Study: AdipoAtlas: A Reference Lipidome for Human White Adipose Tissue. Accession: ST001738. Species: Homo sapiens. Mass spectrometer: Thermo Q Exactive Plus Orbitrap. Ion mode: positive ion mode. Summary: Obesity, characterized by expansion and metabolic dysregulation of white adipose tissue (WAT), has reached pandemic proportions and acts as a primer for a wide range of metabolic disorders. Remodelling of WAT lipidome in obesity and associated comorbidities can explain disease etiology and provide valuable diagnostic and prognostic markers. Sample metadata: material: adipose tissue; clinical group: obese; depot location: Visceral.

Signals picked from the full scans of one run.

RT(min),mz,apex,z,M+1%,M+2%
34.66,144.982,1.4e7,-,-,-
34.66,214.085,2.3e6,-,-,-
34.67,149.023,3.4e6,-,-,-
34.68,100.076,4.7e6,-,-,-
34.73,144.982,1.4e7,-,-,-
34.74,158.027,3.1e7,1,6,-
34.74,103.132,8.9e6,-,-,-
34.74,214.084,2.4e6,-,-,-
34.80,100.076,4.9e6,-,-,-
34.80,159.011,3.3e6,-,-,-
34.82,144.982,1.4e7,-,-,-
34.82,103.956,3.3e6,-,-,-
34.83,214.085,2.7e6,-,-,-
34.84,214.095,2.2e6,-,-,-
34.85,141.000,8.6e6,-,-,-
34.88,141.000,9.0e6,-,-,-
34.88,214.095,2.6e6,-,-,-
34.92,144.982,1.4e7,-,-,-
34.93,226.951,4.7e6,-,-,-
34.95,158.027,3.1e7,-,-,-
34.95,144.982,1.3e7,-,-,-
34.96,141.000,8.9e6,-,-,-
34.97,198.185,1.8e7,-,-,-
34.98,159.011,2.2e6,-,-,-
34.99,103.956,3.5e6,-,-,-
35.00,158.027,3.1e7,1,6,-
35.00,214.095,2.9e6,-,-,-
35.05,103.956,3.6e6,-,-,-
35.05,146.980,6.7e6,-,-,-
35.05,214.084,2.7e6,-,-,-
35.06,159.011,2.5e6,-,-,-
35.07,100.076,5.1e6,-,-,-
35.10,149.023,3.4e6,-,-,-
35.10,214.084,2.6e6,-,-,-
35.12,214.095,2.4e6,1,12,-
35.13,177.055,2.2e6,-,-,-
35.14,149.023,3.2e6,-,-,-
35.16,144.982,1.4e7,-,-,-
35.18,214.084,2.6e6,-,-,-
35.18,159.011,2.3e6,-,-,-
35.18,226.951,4.3e6,-,-,-
35.18,103.956,3.5e6,-,-,-
35.24,103.956,3.6e6,1,2,-
35.25,145.017,2.2e6,-,-,-
35.30,159.011,2.7e6,-,-,-
35.33,158.027,2.8e7,-,-,-
35.33,149.023,3.2e6,-,-,-
35.35,158.027,3.1e7,-,-,-
35.35,141.000,9.5e6,-,-,-
35.37,214.095,2.5e6,1,9,5
35.37,103.956,3.7e6,-,-,-
35.39,149.023,3.3e6,-,-,-
35.39,214.084,2.4e6,-,-,-
35.44,146.980,6.7e6,-,-,-
35.44,100.076,5.0e6,-,-,-
35.46,102.128,1.1e8,1,0,-
35.46,144.982,1.4e7,-,-,-
35.46,103.956,3.7e6,-,-,-
35.49,100.076,4.8e6,-,-,-
35.49,149.023,3.3e6,-,-,-
35.51,158.027,3.0e7,-,-,-
35.53,146.980,6.8e6,-,-,-
35.54,158.027,3.0e7,-,-,-
35.54,103.956,3.7e6,-,-,-
35.54,214.084,2.7e6,-,-,-
35.56,102.128,1.0e8,1,0,-
35.56,159.011,2.8e6,-,-,-
35.63,100.076,4.6e6,-,-,-
35.64,141.000,9.3e6,-,-,-
35.68,158.027,2.9e7,-,-,-
35.69,159.011,2.6e6,-,-,-
35.69,214.084,2.6e6,-,-,-
35.70,149.023,3.3e6,-,-,-
35.72,144.982,1.5e7,-,-,-
35.72,100.076,4.7e6,-,-,-
35.75,146.980,6.8e6,-,-,-
35.75,226.951,4.5e6,-,-,-
35.76,214.095,2.4e6,-,-,-
35.77,103.956,3.5e6,1,3,-
35.78,149.023,3.2e6,-,-,-
35.79,158.027,2.9e7,-,-,-
35.80,100.076,4.6e6,-,-,-
35.80,214.084,2.6e6,-,-,-
35.80,177.055,2.2e6,-,-,-
35.83,144.982,1.5e7,-,-,-
35.83,141.000,9.2e6,-,-,-
35.83,149.023,3.4e6,-,-,-
35.84,158.027,3.2e7,-,-,-
35.84,214.095,2.3e6,-,-,-
35.88,159.011,2.8e6,-,-,-
35.89,100.076,4.9e6,-,-,-
35.90,164.013,2.2e6,-,-,-
35.92,158.027,3.0e7,-,-,-
35.93,226.951,4.3e6,-,-,-
35.94,177.055,2.0e6,-,-,-
35.95,103.956,3.6e6,-,-,-
35.95,158.027,2.6e7,-,-,-
35.96,214.084,2.6e6,-,-,-
36.00,214.095,2.5e6,-,-,-
36.01,226.951,4.5e6,-,-,-
